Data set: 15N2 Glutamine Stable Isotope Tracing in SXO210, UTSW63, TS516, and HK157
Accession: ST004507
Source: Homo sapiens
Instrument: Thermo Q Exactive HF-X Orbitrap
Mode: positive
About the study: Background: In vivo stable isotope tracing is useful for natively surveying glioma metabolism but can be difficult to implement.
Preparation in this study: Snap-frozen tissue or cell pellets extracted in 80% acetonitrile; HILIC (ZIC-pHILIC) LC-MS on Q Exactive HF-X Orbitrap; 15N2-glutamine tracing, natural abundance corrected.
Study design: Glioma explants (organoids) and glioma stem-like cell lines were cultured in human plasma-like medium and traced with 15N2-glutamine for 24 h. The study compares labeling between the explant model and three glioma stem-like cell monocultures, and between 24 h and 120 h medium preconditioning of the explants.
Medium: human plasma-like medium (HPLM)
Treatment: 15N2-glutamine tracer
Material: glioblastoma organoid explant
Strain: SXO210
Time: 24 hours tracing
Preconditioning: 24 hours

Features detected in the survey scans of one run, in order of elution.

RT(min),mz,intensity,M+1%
2.01,216.122,8.3e5,-
2.01,189.052,8.1e5,-
2.01,102.091,8.0e5,-
2.01,422.325,7.1e5,31
2.01,155.154,7.1e5,-
2.01,242.283,6.6e5,-
2.01,300.179,5.5e5,-
2.01,104.107,5.5e5,-
2.01,663.452,5.3e5,68
2.01,373.061,4.8e5,-
2.01,152.099,4.7e5,-
2.01,460.237,4.4e5,-
2.01,599.351,3.9e5,33
2.01,144.101,3.8e5,-
2.01,412.340,3.5e5,-
2.01,114.037,3.1e5,-
2.01,357.087,2.9e5,-
2.01,116.107,2.5e5,-
2.01,143.117,2.5e5,-
2.01,94.929,2.1e5,-
2.01,107.085,2.1e5,-
2.01,458.470,1.9e5,-
2.01,532.382,1.8e5,-
2.01,428.210,1.7e5,-
2.01,106.588,1.7e5,-
2.01,426.520,1.6e5,-
2.01,413.300,1.5e5,-
2.01,634.554,1.5e5,-
2.01,100.084,1.4e5,-
2.01,83.049,9.4e4,-
2.03,89.059,6.0e5,-
2.03,544.337,3.4e5,-
2.03,272.221,2.2e5,-
2.03,215.138,1.6e5,-
2.03,134.071,1.6e5,-
2.03,558.419,1.6e5,-
2.03,526.429,1.6e5,-
2.03,426.195,1.5e5,-
2.03,324.237,1.3e5,-
2.05,763.602,3.4e5,-
2.05,254.210,2.9e5,-
2.05,134.117,2.8e5,-
2.05,620.434,1.7e5,-
2.05,84.081,1.6e5,-
2.05,506.359,1.4e5,-
2.05,368.190,1.4e5,-
2.05,121.101,1.2e5,-
2.05,485.357,1.1e5,-
2.05,271.318,8.0e4,-
2.07,743.394,3.2e5,-
2.07,138.066,1.1e5,-
2.09,396.309,3.4e5,-
2.09,96.044,3.2e5,-
2.09,212.101,1.5e5,-
2.10,89.079,1.9e5,-
2.10,135.080,1.8e5,-
2.10,746.624,1.1e5,-
2.12,119.085,5.9e5,-
2.12,160.060,1.6e5,-
2.12,782.599,1.0e5,-
2.12,240.195,8.8e4,-
2.14,372.185,4.0e5,-
2.14,234.205,2.5e5,-
2.14,686.392,1.8e5,-
2.14,400.193,1.7e5,-
2.14,461.179,1.5e5,-
2.14,341.267,1.4e5,-
2.14,72.081,1.4e5,-
2.14,546.352,1.3e5,-
2.14,313.175,1.2e5,-
2.14,100.085,1.2e5,-
2.14,447.116,1.1e5,-
2.16,100.112,2.9e5,-
2.16,480.343,2.0e5,-
2.16,263.081,2.0e5,-
2.16,318.190,1.5e5,-
2.16,355.159,1.3e5,-
2.16,136.112,9.0e4,-
2.18,272.184,8.3e5,-
2.18,472.398,5.1e5,-
2.18,371.325,5.0e5,-
2.18,176.127,2.8e5,-
2.18,193.001,2.3e5,-
2.18,369.187,1.8e5,-
2.18,748.584,1.3e5,-
2.18,72.044,1.2e5,-
2.20,520.338,4.1e5,31
2.20,111.055,3.8e5,-
2.20,309.125,3.4e5,-
2.20,268.262,2.9e5,-
2.20,147.055,2.9e5,-
2.20,518.320,2.7e5,-
2.20,231.142,2.6e5,-
2.20,343.198,2.4e5,-
2.20,510.390,2.1e5,-
2.20,397.180,1.9e5,-
2.20,372.200,1.8e5,-
2.20,316.195,1.8e5,-
2.20,210.185,1.8e5,-
2.20,324.164,1.6e5,-
2.20,388.226,1.6e5,-
2.20,744.397,1.6e5,-
2.20,243.287,1.2e5,-
2.20,311.111,1.2e5,-
2.20,482.403,9.6e4,-
2.22,202.107,6.9e5,-
2.22,192.122,6.5e5,-
2.22,180.174,5.9e5,-
2.22,89.071,4.9e5,-
2.22,301.283,4.1e5,-
2.22,218.210,4.0e5,-
2.22,483.139,3.6e5,-
2.22,453.342,3.4e5,-
2.22,386.325,3.0e5,-
2.22,394.293,2.2e5,-
2.22,159.112,2.1e5,-
2.22,209.153,1.9e5,-
2.22,82.065,1.2e5,-
2.24,271.177,7.4e5,33
2.24,266.172,7.1e5,-
2.24,468.366,4.4e5,37
2.24,208.169,4.3e5,-
2.24,459.163,4.0e5,-
2.24,127.086,3.8e5,-
2.24,508.374,3.1e5,-
2.24,478.205,2.7e5,-
2.24,467.354,2.2e5,-
2.24,163.147,2.2e5,-
2.24,510.354,1.8e5,-
2.24,361.272,1.8e5,-
2.24,273.188,1.4e5,-
2.26,502.290,6.2e5,-
2.26,444.174,5.2e5,-
2.26,685.388,5.2e5,-
2.26,550.626,5.0e5,-
2.26,190.143,4.9e5,-
2.26,705.588,4.4e5,-
2.26,303.045,4.0e5,-
2.26,368.278,3.8e5,-
2.26,466.350,3.8e5,-
2.26,246.205,3.7e5,-
2.26,494.322,3.6e5,-
2.26,258.242,3.5e5,-
2.26,174.112,3.4e5,-
2.26,482.358,3.2e5,-
2.26,282.145,2.9e5,-
2.26,258.169,2.6e5,-
2.26,423.287,2.3e5,-
2.26,477.173,2.3e5,-
2.26,473.401,2.2e5,-
2.26,164.092,2.2e5,-
2.26,492.366,1.8e5,-
2.26,297.132,1.6e5,-
2.26,772.618,1.6e5,-
2.26,638.604,1.4e5,-
2.26,128.070,9.7e4,-
2.28,414.319,8.4e5,29
2.28,440.335,8.0e5,-
2.28,281.148,7.1e5,-
2.28,178.107,6.1e5,-
2.28,464.311,5.4e5,32
2.28,480.307,5.3e5,-
2.28,541.347,5.1e5,-
2.28,162.112,5.1e5,-
2.28,212.164,5.0e5,-
2.28,666.431,4.6e5,32
2.28,262.200,4.4e5,-
2.28,116.070,4.0e5,-
2.28,606.551,3.6e5,-
2.28,438.296,3.5e5,-
2.28,537.256,3.3e5,-
2.28,201.086,2.9e5,-
2.28,464.335,2.5e5,-
2.28,342.263,2.2e5,-
2.28,534.293,2.1e5,-
2.28,254.158,2.0e5,-
2.28,300.468,2.0e5,-
2.28,585.371,1.9e5,-
2.28,97.076,1.9e5,-
2.28,105.070,1.8e5,-
2.28,260.148,1.8e5,-
2.28,77.812,1.5e5,-
2.28,260.185,1.1e5,-
2.29,225.242,7.8e5,-
2.29,253.154,5.6e5,-
2.29,119.060,4.6e5,-
2.29,388.392,4.2e5,-
2.29,163.050,3.6e5,-
2.29,101.071,3.4e5,-
2.29,98.071,3.2e5,-
2.29,454.291,2.8e5,-
2.29,110.071,2.8e5,-
2.29,84.044,2.7e5,-
2.29,133.064,2.4e5,-
2.29,652.415,2.2e5,-
2.29,131.117,1.9e5,-
2.29,295.102,1.7e5,-
2.29,694.462,1.7e5,-
2.29,164.081,1.5e5,-
2.29,182.190,1.5e5,-
